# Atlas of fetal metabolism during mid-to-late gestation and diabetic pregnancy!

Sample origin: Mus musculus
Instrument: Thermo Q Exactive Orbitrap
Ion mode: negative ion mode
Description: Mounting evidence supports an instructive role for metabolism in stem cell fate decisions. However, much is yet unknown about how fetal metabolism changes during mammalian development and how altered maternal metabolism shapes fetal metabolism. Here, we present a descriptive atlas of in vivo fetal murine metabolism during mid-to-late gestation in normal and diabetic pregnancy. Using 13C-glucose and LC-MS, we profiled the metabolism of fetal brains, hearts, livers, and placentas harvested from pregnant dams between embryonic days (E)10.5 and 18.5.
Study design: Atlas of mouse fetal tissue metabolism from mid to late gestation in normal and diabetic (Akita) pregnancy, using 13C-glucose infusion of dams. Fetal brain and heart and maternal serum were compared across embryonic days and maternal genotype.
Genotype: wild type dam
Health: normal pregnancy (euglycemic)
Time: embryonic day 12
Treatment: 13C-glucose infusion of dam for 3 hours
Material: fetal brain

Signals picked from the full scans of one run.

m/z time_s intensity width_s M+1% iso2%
289.9478 617 4.3e4 20 - -
348.9145 617 3.6e4 20 - -
465.9799 617 3.3e4 20 - -
269.9416 617 2.9e4 20 - -
290.9454 617 2.8e4 20 - -
208.9452 617 2.6e4 20 - -
211.9703 617 2.6e4 13 - -
138.9860 617 2.6e4 23 - -
340.9290 617 2.5e4 13 - -
300.0748 617 2.3e4 13 - -
150.9607 617 2.2e4 17 - -
671.0760 617 1.9e4 16 - -
212.9676 617 1.8e4 13 - -
720.1058 617 1.5e4 16 - -
263.9516 617 1.3e4 13 - -
171.9089 617 1.3e4 14 - -
88.9922 617 1.2e4 13 - -
261.0717 621 2.1e5 17 13 -
186.9634 621 1.5e5 23 - -
201.1343 621 1.0e5 23 - -
88.9953 621 9.0e4 20 - -
228.9198 621 5.3e4 23 - -
88.9897 621 3.6e4 17 - -
198.0030 621 1.5e4 20 - -
389.9836 621 1.2e4 23 - -
169.9836 624 1.5e5 17 - -
247.0560 624 1.1e5 20 - -
246.0607 624 9.4e4 17 - -
208.9360 624 8.0e4 14 - -
244.9513 624 2.3e4 14 - -
180.9798 624 1.3e4 20 - -
264.9414 628 2.1e5 14 - -
252.9136 628 1.6e5 14 - -
78.9575 628 1.6e5 23 - -
267.9514 628 1.1e5 14 - -
348.9010 628 9.8e4 17 - -
344.0277 628 8.3e4 14 - -
216.9172 628 8.2e4 21 - -
158.9328 628 7.7e4 17 - -
308.0466 628 7.1e4 21 - -
395.0860 628 5.8e4 21 - -
97.9578 628 4.3e4 17 - -
306.9965 628 4.2e4 14 - -
272.9207 628 3.9e4 14 - -
232.8822 628 3.5e4 14 - -
271.9237 628 3.5e4 14 - -
152.9160 628 3.4e4 17 - -
238.8995 628 3.1e4 17 - -
136.9384 628 2.8e4 14 - -
218.9036 628 2.7e4 14 - -
134.9143 628 2.4e4 14 - -
254.9117 628 2.3e4 65 - -
136.9510 628 2.3e4 14 - -
330.8906 628 2.1e4 14 - -
224.9049 628 1.9e4 17 - -
272.9132 631 5.0e4 17 - -
254.9900 631 4.7e4 20 - -
254.9026 631 4.6e4 17 - -
96.9833 631 4.0e4 24 - -
275.0162 631 2.1e4 24 - -
96.9556 631 2.1e4 24 - -
306.0454 631 2.0e4 17 - -
273.0007 631 1.9e4 17 - -
184.9681 631 1.7e4 24 - -
288.9859 634 1.7e5 17 24 -
182.9350 634 1.1e5 51 - -
586.0580 634 2.8e4 17 - -
96.9701 634 2.4e4 17 - -
624.8871 634 2.0e4 24 - -
230.9624 634 2.0e4 17 - -
200.9920 634 1.7e4 14 - -
155.0082 634 1.4e4 21 - -
94.9821 634 1.1e4 91 - -
442.0150 638 2.0e5 24 18 13
402.9931 638 1.8e5 24 20 15
486.9723 638 1.7e5 24 - -
507.9374 638 9.6e4 24 51 -
191.0487 638 7.5e4 45 - -
509.9441 638 6.4e4 24 47 -
252.9589 638 6.1e4 17 - -
493.9435 638 6.1e4 17 70 -
290.9926 638 5.7e4 14 - -
253.4659 638 5.6e4 24 - -
254.4692 638 5.5e4 17 46 -
520.9042 638 4.8e4 24 - -
111.0183 638 4.6e4 41 - -
253.9677 638 4.0e4 20 - -
602.9019 638 3.4e4 24 - -
602.9138 638 3.1e4 27 - -
193.0558 638 2.9e4 42 - -
323.0270 638 2.8e4 20 - -
265.4662 638 2.8e4 24 - -
158.9234 638 2.6e4 20 - -
542.9265 638 2.6e4 17 - -
406.0028 638 2.2e4 17 - -
408.0097 638 1.8e4 20 - -
560.9353 638 1.7e4 17 - -
564.9083 638 1.7e4 14 - -
445.0248 638 1.5e4 17 - -
392.9016 638 1.5e4 20 - -
447.0319 638 1.4e4 20 - -
112.0105 641 2.1e5 24 - -
372.9688 641 1.6e5 20 35 -
131.0244 641 1.5e5 20 - -
177.0212 641 1.3e5 20 - -
190.9893 641 1.3e5 31 - -
85.0279 641 1.1e5 24 - -
526.9071 641 7.2e4 27 34 -
132.0278 641 7.1e4 20 - -
293.9960 641 6.1e4 24 23 -
374.9755 641 5.9e4 17 35 -
290.9664 641 5.7e4 17 - -
192.9954 641 5.0e4 31 - -
178.0245 641 4.3e4 20 - -
371.9728 641 4.1e4 20 - -
86.0312 641 4.1e4 20 - -
136.0136 641 4.1e4 24 - -
191.9924 641 3.9e4 27 - -
192.0119 641 3.5e4 14 - -
298.0022 641 3.4e4 27 - -
240.9756 641 3.2e4 20 - -
522.9386 641 3.2e4 20 - -
193.0954 641 3.0e4 24 - -
217.0142 641 2.4e4 20 - -
310.9771 641 2.2e4 24 - -
450.9460 641 2.2e4 13 - -
542.8862 641 2.0e4 24 - -
193.9986 641 1.8e4 27 - -
194.0996 641 1.2e4 13 - -
221.1809 641 1.1e4 41 - -
113.0138 645 1.3e5 24 - -
182.9877 645 1.0e5 58 - -
296.9988 645 9.9e4 21 - -
87.0070 645 8.8e4 31 - -
212.9879 645 8.5e4 24 - -
230.9984 645 8.1e4 24 - -
213.0002 645 8.0e4 24 - -
94.9914 645 6.6e4 107 - -
114.0172 645 5.4e4 21 - -
182.9393 645 3.5e4 17 - -
604.0672 645 3.3e4 17 49 -
214.9947 645 3.0e4 24 - -
189.0394 645 2.9e4 27 - -
233.0053 645 2.8e4 20 - -
300.9491 645 2.8e4 24 - -
366.0249 645 2.8e4 14 - -
88.0103 645 2.7e4 24 - -
213.9916 645 2.7e4 17 - -
232.0018 645 2.6e4 20 - -
252.9805 645 2.5e4 28 - -
610.0869 645 2.4e4 13 - -
214.0035 645 2.4e4 20 - -
273.4636 645 2.1e4 27 - -
246.9759 645 1.4e4 21 - -
299.0051 645 1.4e4 27 - -
216.0103 645 1.3e4 13 - -
115.0206 645 1.2e4 13 - -
187.0960 645 1.1e4 455 - -
262.0557 648 8.9e4 20 - -
526.9244 648 3.4e4 27 - -
234.9824 648 2.9e4 38 - -
215.0074 648 2.9e4 20 - -
190.9995 648 1.8e4 38 - -
191.0354 648 1.7e4 38 - -
191.0903 651 7.4e4 28 - -
209.0079 651 7.2e4 21 - -
191.0299 651 3.1e4 35 - -
193.0157 651 2.8e4 35 - -
154.9639 651 2.6e4 21 - -
354.0421 651 1.9e4 17 - -
493.4515 651 1.3e4 14 - -
198.9163 651 1.2e4 83 - -
77.0129 651 1.1e4 31 - -
175.0232 655 1.4e5 21 - -
345.0073 655 5.3e4 31 - -
341.9972 655 5.2e4 31 27 26
339.9905 655 3.8e4 35 - -
503.9582 655 3.3e4 28 - -
340.9938 655 3.2e4 31 - -
192.9532 655 2.8e4 45 - -
525.9236 655 2.6e4 21 - -
191.9509 655 2.5e4 35 - -
180.9508 655 2.2e4 121 - -
244.0452 655 2.2e4 21 - -
139.9973 655 1.5e4 14 - -
168.9893 655 1.5e4 21 - -
251.4686 658 2.1e5 24 24 -
183.0029 658 1.2e5 21 - -
503.9426 658 1.1e5 24 - -
139.0132 658 9.8e4 21 - -
182.8969 658 8.4e4 42 - -
190.9474 658 7.7e4 41 - -
264.9740 658 6.6e4 21 - -
260.4740 658 4.4e4 28 - -
402.0093 658 3.9e4 28 - -
205.0335 658 3.3e4 24 - -
184.8927 658 2.8e4 137 - -
484.9847 658 2.0e4 18 - -
336.0559 658 1.9e4 52 - -
94.9544 658 1.8e4 183 - -
300.4567 658 1.8e4 38 - -
252.4675 658 1.5e4 21 - -
272.9716 658 1.3e4 21 - -
286.0669 662 7.6e4 17 - -
326.0590 662 6.6e4 17 - -
402.0542 662 5.0e4 17 - -
189.1233 662 3.1e4 24 - -
521.9546 662 1.6e4 28 - -
128.0701 662 1.4e4 42 - -
193.0982 662 1.3e4 21 - -
486.9910 662 1.2e4 21 - -
192.0940 662 1.1e4 17 - -
304.0598 665 8.4e4 21 - -
182.9295 665 3.7e4 45 - -
348.0409 665 2.7e4 14 - -
182.9986 665 2.1e4 31 - -
238.9093 665 1.5e4 94 - -
126.0292 665 1.4e4 193 - -
182.9906 669 9.3e4 52 - -
190.9870 669 2.5e4 21 - -
248.0223 669 1.9e4 28 - -
131.0810 672 1.7e5 28 7 -
117.0177 672 1.2e5 28 - -
422.0858 672 7.4e4 21 20 -
116.9813 672 3.8e4 31 - -
161.0075 672 3.7e4 21 - -
171.0753 672 1.8e4 124 - -
198.0140 672 1.7e4 14 - -
182.9819 672 1.3e4 98 - -
189.0718 672 1.3e4 25 - -
386.0319 676 7.3e4 21 - -
305.0467 676 3.1e4 21 - -
251.0401 676 2.3e4 28 - -
146.9919 676 2.0e4 17 - -
260.8912 676 1.3e4 83 - -
235.9523 679 7.1e4 79 - -
224.9144 679 5.0e4 94 - -
296.0072 679 3.8e4 52 - -
286.0120 679 2.4e4 98 - -
197.0079 679 1.7e4 17 - -
313.9296 679 1.5e4 70 - -
238.8689 683 2.1e5 25 - -
237.8700 683 2.0e5 25 - -
234.8709 683 1.8e5 28 - -
239.8702 683 1.2e5 28 - -
236.8692 683 1.2e5 25 - -
242.8717 683 1.1e5 28 - -
158.9424 683 7.2e4 101 - -
162.8918 683 6.0e4 28 - -
316.8460 683 4.5e4 28 - -
159.8923 683 4.1e4 28 - -
160.8910 683 4.0e4 28 - -
315.8471 683 3.5e4 25 - -
312.8480 683 3.5e4 25 - -
156.8932 683 3.2e4 28 - -
164.8939 683 3.0e4 28 - -
161.8925 683 2.5e4 31 - -
317.8470 683 2.3e4 25 - -
158.8915 683 2.3e4 28 - -
320.8492 683 1.9e4 25 - -
208.9334 683 1.8e4 76 - -
241.8690 683 1.7e4 25 - -
307.9940 683 1.5e4 83 - -
163.9975 683 1.4e4 35 - -
318.8468 686 5.6e4 25 - -
182.9454 686 3.0e4 45 - -
314.8463 686 2.5e4 28 - -
302.0505 686 2.2e4 18 - -
338.9872 690 1.5e5 25 - -
360.9693 690 2.8e4 25 - -
168.9894 690 2.3e4 28 - -
300.9018 690 1.1e4 18 - -
200.9406 690 1.1e4 90 - -
585.0445 693 7.5e4 21 21 14
218.0293 693 6.6e4 18 - -
156.0034 693 5.5e4 21 - -
582.0345 693 4.9e4 18 51 -
601.0075 693 3.5e4 18 - -
252.9232 693 3.2e4 66 - -
411.0880 693 3.1e4 63 - -
220.0359 693 2.8e4 14 - -
196.9273 693 2.7e4 98 - -
584.0411 693 2.2e4 18 - -
187.1188 693 2.1e4 21 - -
219.0326 693 2.1e4 14 - -
289.0088 693 1.6e4 18 - -
174.0392 693 1.3e4 42 - -
622.9891 693 1.3e4 14 - -
497.0631 697 3.2e4 21 - -
546.9588 697 1.4e4 24 - -
271.4718 700 6.5e4 32 29 -
139.0054 700 2.2e4 383 - -
543.9488 704 1.3e5 32 36 16
159.1123 704 5.3e4 24 - -
182.9962 704 2.7e4 154 - -
196.8936 704 2.3e4 55 - -
565.9302 704 2.1e4 32 - -
524.9906 704 1.8e4 32 - -
116.9216 704 1.6e4 45 - -
526.9975 704 1.5e4 31 - -
194.8941 704 1.5e4 35 - -
279.0715 704 1.2e4 14 - -
525.9941 704 1.1e4 18 - -
199.1048 704 1.1e4 14 - -
274.8795 711 3.5e4 51 - -
215.0460 711 1.3e4 87 - -
273.8899 711 1.3e4 38 - -
114.9325 714 1.3e5 48 - -
94.9914 714 9.6e4 49 - -
143.9140 714 8.0e4 59 - -
118.9253 714 7.1e4 48 - -
140.9765 714 6.8e4 90 - -
182.8960 714 6.6e4 35 - -
138.9399 714 3.1e4 94 - -
192.9180 714 2.6e4 97 - -
216.8524 714 2.5e4 31 - -
116.8931 714 2.3e4 41 - -
116.9227 714 2.2e4 41 - -
194.9333 714 2.1e4 21 - -
194.8954 714 1.9e4 41 - -
140.9810 714 1.8e4 14 - -
116.9235 714 1.7e4 34 - -
194.8323 714 1.7e4 48 - -
162.9590 714 1.5e4 69 - -
214.9383 714 1.3e4 80 - -
262.9065 714 1.2e4 52 - -
142.9615 714 1.1e4 69 - -
323.1445 718 1.9e5 28 13 -
188.9379 718 1.2e5 87 - -
290.8927 718 6.3e4 48 - -
176.9406 718 3.5e4 91 - -
345.1263 718 3.4e4 28 - -
134.9714 718 3.3e4 94 - -
485.1965 718 2.8e4 28 - -
290.0281 718 2.6e4 87 - -
99.9241 718 2.5e4 55 - -
244.9046 718 2.3e4 80 - -
270.8874 718 2.1e4 51 - -
264.9072 718 2.0e4 90 - -
176.8939 718 2.0e4 68 - -
368.8694 718 1.9e4 42 - -
156.9195 718 1.9e4 38 - -
291.8924 718 1.5e4 38 - -
297.9159 718 1.2e4 59 - -
192.9100 721 1.4e5 51 - -
196.9018 721 1.1e5 51 - -
273.8821 721 8.8e4 48 - -
350.8590 721 6.0e4 48 25 18
222.9138 721 6.0e4 77 - -
116.9129 721 3.4e4 35 - -
136.9480 721 2.7e4 118 - -
116.9418 721 2.6e4 31 - -
116.8940 721 2.2e4 38 - -
194.9137 721 2.1e4 41 - -
272.0178 721 2.0e4 80 - -
236.9203 721 1.7e4 80 - -
174.9163 721 1.7e4 84 - -
158.9744 721 1.6e4 80 - -
310.9008 721 1.4e4 69 - -
367.1082 721 1.4e4 21 - -
116.9305 721 1.3e4 45 - -
117.0391 721 1.3e4 90 - -
306.8959 721 1.2e4 31 - -
292.8901 721 1.1e4 56 - -
238.8876 721 1.1e4 63 - -
156.9415 725 9.7e4 94 - -
140.9640 725 8.3e4 87 - -
228.9306 725 6.2e4 77 - -
180.9566 725 5.2e4 77 - -
254.9181 725 3.5e4 69 - -
246.9287 725 3.2e4 66 - -
194.8744 725 2.8e4 42 - -
312.0101 725 2.3e4 73 - -
320.8942 725 2.1e4 42 - -
294.9027 725 1.8e4 80 - -
258.8906 725 1.6e4 77 - -
312.9010 725 1.4e4 66 - -
300.9019 725 1.4e4 28 - -
233.9230 725 1.2e4 73 - -
94.9758 725 1.1e4 38 - -
358.8789 725 1.1e4 24 - -
184.9664 728 9.1e4 121 - -
182.9558 728 8.2e4 58 - -
204.9118 728 4.9e4 90 - -
206.9485 728 4.4e4 90 - -
116.9607 728 2.5e4 41 - -
194.9387 728 2.3e4 20 - -
683.1264 728 1.9e4 14 - -
194.9507 728 1.7e4 76 - -
268.0701 728 1.6e4 80 - -
194.9765 728 1.6e4 71 - -
354.8774 728 1.4e4 52 - -
280.9029 728 1.4e4 66 - -
171.9587 728 1.2e4 80 - -
134.8930 728 1.2e4 64 - -
132.9827 728 1.1e4 52 - -
336.8670 728 1.1e4 31 - -
173.9560 732 7.3e4 83 - -
298.9122 732 4.6e4 73 - -
210.0031 732 3.0e4 20 - -
